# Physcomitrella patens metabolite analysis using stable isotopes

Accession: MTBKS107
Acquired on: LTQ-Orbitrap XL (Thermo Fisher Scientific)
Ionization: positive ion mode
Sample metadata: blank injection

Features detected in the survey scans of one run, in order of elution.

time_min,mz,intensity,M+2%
7.57,199.975,2.2e4,-
7.61,154.119,5.3e4,-
7.65,141.959,2.5e5,-
7.74,279.004,4.1e4,-
7.95,141.959,2.4e5,-
7.95,195.088,1.7e5,-
8.26,195.088,1.7e5,-
8.70,141.959,2.4e5,-
9.09,186.956,6.0e4,-
9.22,163.133,4.2e4,-
9.26,182.985,2.0e5,-
9.31,171.149,1.1e5,-
9.31,135.102,2.3e4,-
9.31,180.159,2.0e4,-
9.48,195.088,1.7e5,-
9.66,141.959,2.6e5,-
9.70,171.149,1.1e5,-
9.83,195.088,1.7e5,-
9.88,118.943,4.4e4,-
9.88,283.263,2.2e4,-
10.01,159.969,3.3e4,-
10.05,139.963,1.8e4,-
10.05,255.232,1.6e4,-
10.10,141.959,2.5e5,-
10.14,133.086,3.0e4,-
10.18,141.959,2.7e5,1
10.18,153.127,5.4e4,-
10.18,149.045,4.9e4,-
10.18,113.133,4.0e4,-
10.18,191.954,3.5e4,-
10.18,143.143,1.7e4,-
10.23,118.943,5.8e4,-
10.23,209.964,4.6e4,-
10.23,179.070,3.6e4,-
10.23,146.938,2.7e4,-
10.23,187.964,2.3e4,-
10.23,136.953,2.1e4,-
10.27,129.127,2.8e4,-
10.27,154.159,2.2e4,-
10.32,227.035,3.1e4,-
10.58,141.959,2.3e5,-
10.80,141.959,2.4e5,-
10.80,171.149,1.1e5,-
10.84,182.985,1.9e5,-
10.84,195.088,1.7e5,-
10.88,163.133,4.4e4,-
11.32,141.959,2.3e5,-
11.41,141.959,2.2e5,-
11.45,171.149,1.0e5,-
11.50,149.045,4.4e4,-
11.58,186.956,6.3e4,-
11.71,172.170,2.1e4,-
11.93,141.959,2.1e5,-
11.98,195.088,1.8e5,-
11.98,171.149,1.0e5,-
12.41,171.149,1.1e5,-
12.54,163.133,4.2e4,-
12.58,182.985,2.3e5,-
12.63,158.003,4.4e4,-
12.76,141.959,1.6e5,-
12.98,141.959,1.6e5,-
13.11,149.045,4.5e4,-
13.15,182.985,2.4e5,-
13.32,201.991,1.6e4,-
13.37,204.027,3.2e4,-
13.41,250.051,4.9e4,-
13.50,182.985,2.4e5,-
13.54,233.980,1.7e4,-
13.58,196.154,8.3e4,-
13.58,151.097,3.7e4,-
13.58,168.123,1.6e4,-
13.71,171.149,1.2e5,-
13.71,163.133,4.8e4,-
13.71,135.102,2.3e4,-
13.71,268.061,2.2e4,-
13.76,116.053,1.6e4,-
13.80,190.071,1.9e4,-
13.80,167.055,1.6e4,-
13.84,199.975,2.4e4,-
14.02,232.980,3.0e5,3
14.02,230.985,2.0e4,-
14.02,250.991,1.6e4,-
14.19,141.959,1.2e5,-
14.32,171.149,1.2e5,-
14.49,182.985,1.9e5,-
14.49,141.959,1.1e5,-
14.80,141.959,9.3e4,-
15.19,110.020,4.1e4,-
15.23,240.181,1.0e5,-
15.23,195.123,8.8e4,-
15.23,163.133,4.7e4,-
15.23,212.149,1.9e4,-
15.28,158.003,6.9e4,-
15.54,195.088,1.8e5,-
15.58,158.003,7.6e4,-
15.63,171.149,1.3e5,-
15.67,141.959,7.9e4,-
15.67,170.160,1.9e4,-
15.67,339.312,1.7e4,-
15.80,195.088,1.7e5,-
15.80,158.003,8.0e4,-
16.15,223.064,4.5e4,-
16.19,182.985,1.7e5,-
16.19,141.959,7.8e4,-
16.19,163.133,4.7e4,-
16.23,110.020,4.9e4,-
16.32,186.956,1.0e5,-
16.49,158.003,9.1e4,-
16.54,284.207,7.8e4,3
16.54,239.149,3.9e4,-
16.54,256.176,2.9e4,-
16.62,171.149,1.4e5,-
16.67,210.170,1.9e4,-
16.71,141.959,6.7e4,-
16.71,298.186,2.1e4,-
16.93,158.003,8.9e4,-
17.06,171.149,1.3e5,-
17.10,141.959,6.5e4,-
17.10,163.133,4.1e4,-
17.19,195.088,1.6e5,-
17.19,158.003,9.4e4,-
17.36,373.296,1.7e4,-
17.36,187.152,1.5e4,-
17.54,300.202,3.9e4,-
17.54,283.175,2.5e4,-
17.58,328.233,7.3e4,-
17.58,135.102,6.4e4,-
17.58,180.159,4.0e4,-
17.67,186.956,1.2e5,-
17.67,227.983,3.5e4,-
17.75,180.159,1.4e5,-
17.75,152.128,2.9e4,-
17.75,316.212,1.8e4,-
17.79,135.102,3.0e5,-
17.88,342.212,2.2e4,-
17.92,227.175,1.4e4,-
17.97,195.088,1.6e5,-
17.97,171.149,1.3e5,-
17.97,158.003,9.4e4,-
17.97,141.959,6.2e4,-
18.10,154.119,4.9e4,-
18.10,262.172,3.6e4,-
18.14,272.233,1.6e4,-
18.31,171.149,1.1e5,-
18.40,344.228,8.5e4,-
18.40,372.259,6.5e4,-
18.40,327.201,2.3e4,-
18.66,195.088,1.7e5,-
18.70,110.020,5.6e4,-
18.75,182.985,1.3e5,-
18.75,386.239,2.4e4,-
18.75,358.207,2.0e4,-
19.09,114.091,3.8e4,-
19.14,388.254,1.1e5,-
19.14,158.961,7.1e4,-
19.14,416.286,5.1e4,-
19.14,199.988,3.2e4,-
19.14,371.228,2.8e4,-
19.14,316.212,1.7e4,-
19.14,201.008,1.4e4,-
19.26,171.149,1.5e5,-
19.31,141.959,6.2e4,-
19.31,224.186,4.7e4,-
19.31,179.128,3.2e4,-
19.52,402.233,2.5e4,-
19.52,430.265,1.6e4,-
19.57,195.088,1.7e5,-
19.57,158.003,1.0e5,-
19.57,110.020,6.2e4,-
19.57,141.959,6.0e4,-
19.78,432.280,1.2e5,-
19.78,460.312,4.7e4,-
19.78,415.254,3.0e4,-
19.87,195.088,1.8e5,-
19.87,171.149,1.5e5,-
20.13,446.260,2.4e4,-
20.13,474.291,1.4e4,-
20.34,476.307,1.3e5,-
20.34,504.338,4.2e4,-
20.34,459.280,2.7e4,-
20.34,210.170,1.6e4,-
20.39,238.201,7.9e4,-
20.39,199.029,2.7e4,-
20.43,158.003,9.1e4,-
20.43,110.020,6.2e4,-
20.43,193.143,5.2e4,-
20.60,182.985,1.3e5,-
20.60,158.003,1.1e5,-
20.60,186.956,9.3e4,-
20.60,141.959,5.9e4,-
20.60,158.961,5.6e4,-
20.60,268.212,2.2e4,-
20.60,154.990,2.0e4,-
20.60,223.154,1.8e4,-
20.60,173.030,1.5e4,-
20.69,171.149,1.3e5,-
20.69,490.286,2.2e4,-
20.69,518.317,1.4e4,-
20.82,520.333,1.3e5,-
20.82,163.133,4.3e4,-
